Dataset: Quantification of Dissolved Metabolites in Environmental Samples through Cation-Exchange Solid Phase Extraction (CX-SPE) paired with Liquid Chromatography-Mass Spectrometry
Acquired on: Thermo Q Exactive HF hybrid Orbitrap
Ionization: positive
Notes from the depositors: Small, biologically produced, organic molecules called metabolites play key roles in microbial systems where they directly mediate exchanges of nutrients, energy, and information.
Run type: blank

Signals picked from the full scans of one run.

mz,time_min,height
111.044,7.42,5.1e4
211.294,7.42,3.3e4
521.217,7.42,2.2e4
159.030,7.42,1.7e4
160.097,7.43,7.5e4
146.081,7.43,6.1e4
140.986,7.43,4.6e4
358.163,7.43,3.6e4
245.079,7.43,3.5e4
332.139,7.43,3.3e4
382.201,7.43,3.3e4
115.123,7.43,1.7e4
281.150,7.45,3.3e4
411.261,7.45,3.3e4
466.991,7.45,2.7e4
150.092,7.45,2.6e4
220.133,7.45,2.5e4
680.995,7.45,2.0e4
136.051,7.46,2.1e4
182.118,7.46,1.9e4
168.063,7.48,3.7e4
275.104,7.48,2.7e4
135.044,7.50,2.9e4
261.122,7.50,2.6e4
108.927,7.50,2.2e4
128.071,7.51,9.6e4
475.144,7.51,4.6e4
532.440,7.51,4.4e4
172.153,7.51,4.1e4
216.096,7.51,3.3e4
110.080,7.51,3.2e4
170.118,7.51,2.7e4
317.171,7.51,2.2e4
579.689,7.53,5.0e4
106.948,7.53,3.8e4
616.265,7.53,3.3e4
102.067,7.53,3.2e4
251.223,7.53,3.0e4
462.143,7.53,2.6e4
139.098,7.53,2.4e4
153.103,7.53,2.2e4
452.322,7.53,2.1e4
130.050,7.54,5.7e4
722.510,7.54,2.9e4
187.121,7.54,2.0e4
349.994,7.54,1.7e4
193.095,7.56,7.2e4
456.156,7.56,3.4e4
137.082,7.56,3.2e4
181.108,7.56,2.9e4
126.086,7.56,2.2e4
82.053,7.56,1.6e4
474.145,7.57,6.8e4
163.001,7.57,5.3e4
123.056,7.57,4.5e4
90.917,7.57,4.3e4
109.040,7.57,3.5e4
189.020,7.57,2.3e4
102.055,7.57,2.2e4
416.374,7.57,2.1e4
112.040,7.59,8.7e4
445.667,7.59,8.5e4
412.390,7.59,8.4e4
354.337,7.59,7.7e4
505.121,7.59,7.1e4
489.046,7.59,6.7e4
181.647,7.59,6.5e4
180.379,7.59,5.7e4
657.256,7.59,4.8e4
580.687,7.59,4.8e4
202.180,7.59,3.3e4
109.102,7.59,3.2e4
564.259,7.59,3.1e4
407.050,7.59,2.8e4
422.203,7.59,2.8e4
145.995,7.59,2.7e4
88.022,7.59,2.5e4
463.135,7.59,2.4e4
313.997,7.59,2.4e4
141.963,7.59,2.3e4
104.969,7.61,6.3e4
150.965,7.61,6.2e4
135.011,7.61,4.3e4
100.087,7.61,3.3e4
345.181,7.61,2.8e4
427.155,7.61,2.1e4
195.113,7.62,2.9e4
115.948,7.64,1.1e5
105.045,7.64,1.1e5
141.066,7.64,6.4e4
136.994,7.64,4.6e4
135.055,7.64,3.6e4
158.118,7.64,2.3e4
714.212,7.64,2.1e4
397.398,7.64,1.8e4
96.056,7.65,8.9e4
136.022,7.65,7.4e4
127.050,7.65,6.4e4
180.832,7.65,3.9e4
551.211,7.65,3.8e4
122.060,7.65,3.3e4
202.993,7.65,3.3e4
120.081,7.65,3.0e4
134.097,7.65,2.7e4
108.045,7.65,2.5e4
106.066,7.65,2.3e4
372.962,7.65,2.3e4
108.056,7.65,2.2e4
297.160,7.65,2.0e4
112.062,7.67,5.5e4
120.056,7.67,3.9e4
227.246,7.67,3.3e4
144.928,7.67,3.0e4
156.102,7.67,2.7e4
446.665,7.67,2.7e4
98.097,7.67,2.6e4
173.071,7.67,2.5e4
153.076,7.67,2.4e4
98.061,7.67,2.4e4
103.956,7.67,1.5e4
216.096,7.68,3.1e4
93.034,7.68,2.5e4
91.042,7.68,2.1e4
113.084,7.68,2.0e4
84.081,7.70,3.1e4
73.066,7.70,2.0e4
212.323,7.70,1.8e4
144.081,7.72,2.9e4
108.081,7.72,2.8e4
152.071,7.72,2.4e4
148.112,7.72,2.1e4
138.055,7.72,1.5e4
176.139,7.73,9.9e4
385.197,7.73,4.7e4
430.021,7.73,2.6e4
245.113,7.73,2.6e4
160.108,7.73,2.5e4
184.170,7.73,2.3e4
82.946,7.73,2.1e4
369.101,7.73,1.9e4
373.234,7.73,1.8e4
543.156,7.75,3.9e4
134.071,7.75,2.9e4
658.251,7.75,2.6e4
110.080,7.75,2.5e4
127.062,7.75,2.3e4
233.915,7.75,2.3e4
403.234,7.75,2.3e4
398.126,7.75,2.1e4
155.082,7.75,2.1e4
314.018,7.75,1.7e4
140.071,7.75,1.7e4
153.102,7.75,1.7e4
82.049,7.75,1.6e4
291.112,7.76,7.4e4
613.246,7.76,5.8e4
430.058,7.76,5.3e4
437.612,7.76,3.8e4
453.190,7.76,2.9e4
506.206,7.76,2.7e4
429.198,7.76,2.4e4
184.108,7.76,2.1e4
163.123,7.76,1.8e4
167.082,7.76,1.8e4
198.186,7.76,1.7e4
371.229,7.76,1.5e4
641.146,7.78,4.0e4
136.076,7.78,2.4e4
187.122,7.78,2.3e4
407.050,7.78,2.3e4
259.997,7.78,2.2e4
141.102,7.78,1.9e4
272.152,7.78,1.9e4
540.535,7.78,1.8e4
218.970,7.79,7.4e4
226.054,7.79,2.3e4
224.092,7.79,2.1e4
492.238,7.79,2.0e4
209.154,7.81,2.5e4
298.177,7.81,2.2e4
312.144,7.81,2.1e4
543.657,7.81,1.9e4
262.144,7.81,1.8e4
313.144,7.81,1.8e4
180.160,7.82,3.0e4
189.020,7.82,2.5e4
170.118,7.82,2.0e4
235.108,7.82,1.9e4
179.118,7.82,1.8e4
523.232,7.82,1.7e4
216.067,7.84,3.4e4
379.172,7.84,2.7e4
269.035,7.84,2.4e4
280.121,7.84,2.2e4
158.097,7.84,2.1e4
208.133,7.84,1.9e4
218.936,7.84,1.9e4
93.035,7.86,2.5e4
137.071,7.86,2.1e4
163.087,7.86,2.0e4
215.088,7.86,1.8e4
198.149,7.87,2.4e4
146.118,7.87,2.1e4
217.107,7.87,2.0e4
220.133,7.87,1.6e4
155.054,7.89,6.3e4
136.022,7.89,6.0e4
340.620,7.89,4.3e4
153.066,7.89,2.7e4
142.123,7.89,2.4e4
137.107,7.89,2.3e4
189.074,7.89,2.1e4
244.118,7.89,2.1e4
275.104,7.89,1.9e4
243.134,7.89,1.5e4
85.040,7.89,1.5e4
154.050,7.90,4.3e4
182.081,7.90,1.9e4
140.071,7.90,1.6e4
109.102,7.90,1.5e4
108.081,7.92,2.1e4
141.102,7.92,1.7e4
127.076,7.92,1.6e4
166.975,7.94,8.1e4
551.211,7.94,3.0e4
157.134,7.94,1.8e4
151.033,7.94,1.4e4
166.108,7.95,5.2e4
299.160,7.95,4.6e4
128.107,7.95,3.1e4
219.047,7.95,1.8e4
155.082,7.95,1.7e4
94.053,7.95,1.6e4
105.045,7.97,9.5e4
232.062,7.97,4.7e4
448.164,7.97,2.7e4
398.125,7.97,2.3e4
170.129,7.97,2.2e4
140.959,7.97,2.0e4
82.946,7.97,1.6e4
245.150,7.97,1.4e4
163.050,7.98,8.8e4
313.997,7.98,2.5e4
521.217,7.98,2.4e4
551.709,7.98,2.1e4
178.986,7.98,1.8e4
103.095,7.98,1.8e4
167.118,7.98,1.8e4
153.102,7.98,1.6e4
250.107,7.98,1.6e4
714.211,7.98,1.6e4
102.067,8.00,2.2e4
170.081,8.00,2.0e4
233.112,8.00,1.6e4
141.034,8.03,3.6e4
198.113,8.03,2.0e4
103.956,8.03,2.0e4
100.051,8.05,4.5e4
237.076,8.05,2.7e4
318.170,8.05,2.2e4
188.129,8.05,2.0e4
105.034,8.05,1.7e4
406.204,8.06,3.4e4
298.176,8.06,2.1e4
295.058,8.06,1.6e4
149.060,8.06,1.4e4
466.991,8.08,2.4e4
245.096,8.08,2.0e4
235.108,8.08,1.8e4
167.093,8.08,1.8e4
456.156,8.09,2.7e4
659.288,8.09,2.3e4
349.994,8.09,2.1e4
403.234,8.09,2.0e4
135.044,8.09,2.0e4
162.103,8.09,1.9e4
104.107,8.09,1.7e4
143.154,8.11,3.1e4
391.190,8.11,2.7e4
658.251,8.11,2.3e4
92.071,8.11,2.2e4
102.055,8.11,2.2e4
158.097,8.11,1.9e4
225.123,8.11,1.8e4
319.055,8.11,1.7e4
140.071,8.11,1.6e4
369.102,8.13,2.2e4
226.211,8.13,1.7e4
136.022,8.14,5.9e4
474.647,8.14,2.6e4
314.018,8.14,2.6e4
416.374,8.14,2.0e4
152.071,8.14,2.0e4
257.186,8.14,2.0e4
170.118,8.14,1.9e4
422.203,8.14,1.8e4
496.221,8.14,1.6e4
405.054,8.16,8.6e4
246.243,8.16,8.1e4
432.238,8.16,7.6e4
474.269,8.16,7.2e4
336.326,8.16,6.3e4
550.710,8.16,5.6e4
302.306,8.16,4.6e4
315.301,8.16,3.7e4
126.078,8.16,3.1e4
722.510,8.16,3.0e4
368.601,8.16,2.9e4
166.017,8.16,2.9e4
407.050,8.16,2.5e4
714.212,8.16,2.2e4
154.087,8.16,1.9e4
256.264,8.16,1.8e4
229.199,8.16,1.8e4
326.160,8.16,1.6e4
209.129,8.16,1.6e4
166.087,8.17,2.5e4
153.077,8.17,2.3e4
475.645,8.17,2.2e4
250.941,8.17,2.0e4
561.083,8.17,1.9e4
185.129,8.17,1.8e4
120.056,8.17,1.8e4
393.291,8.17,1.8e4
134.071,8.17,1.6e4
272.152,8.17,1.5e4
164.046,8.19,4.5e4
160.108,8.19,4.1e4
524.216,8.19,4.0e4
112.040,8.19,2.7e4
233.915,8.19,1.9e4
345.181,8.19,1.9e4
498.148,8.19,1.8e4
136.022,8.20,6.1e4
137.071,8.20,2.0e4
469.705,8.20,1.6e4
512.504,8.20,1.5e4
178.108,8.22,1.1e5
157.061,8.22,2.6e4
463.136,8.22,2.5e4
317.171,8.22,2.3e4
220.133,8.22,2.1e4
121.040,8.23,6.5e4
462.143,8.23,2.6e4
371.229,8.23,2.0e4
123.081,8.25,2.2e4
448.194,8.25,1.9e4
244.134,8.25,1.8e4
335.159,8.25,1.8e4
202.180,8.25,1.7e4
113.046,8.25,1.7e4
141.102,8.25,1.6e4
492.238,8.27,1.8e4
139.098,8.27,1.6e4
304.176,8.27,1.6e4
138.055,8.28,8.9e4
162.113,8.28,6.6e4
252.138,8.28,4.0e4
471.355,8.28,3.2e4
521.217,8.28,2.5e4
89.060,8.28,2.3e4
126.086,8.28,2.0e4
436.198,8.28,1.9e4
184.170,8.28,1.7e4
147.055,8.28,1.6e4
186.027,8.28,1.6e4
97.992,8.30,2.4e4
227.240,8.30,2.0e4
109.102,8.30,1.8e4
269.035,8.30,1.8e4
115.051,8.30,1.8e4
155.082,8.30,1.6e4
85.040,8.33,1.5e4
401.248,8.35,3.1e4
67.030,8.35,1.8e4
140.057,8.35,1.8e4
135.102,8.35,1.6e4
497.119,8.36,4.8e4
194.129,8.36,1.8e4
215.088,8.38,2.1e4
134.071,8.38,1.5e4
354.337,8.39,4.4e4
439.891,8.39,3.1e4
140.071,8.39,1.5e4
140.034,8.41,7.5e4
124.898,8.41,6.4e4
146.081,8.41,2.6e4
391.574,8.41,2.5e4
650.980,8.41,2.1e4
123.081,8.41,2.0e4
198.149,8.41,1.9e4
614.249,8.41,1.5e4
94.053,8.41,1.5e4
105.045,8.42,1.0e5
549.071,8.42,9.6e4
126.896,8.42,7.1e4
548.073,8.42,5.9e4
601.663,8.42,2.8e4
261.121,8.42,2.5e4
140.107,8.42,2.1e4
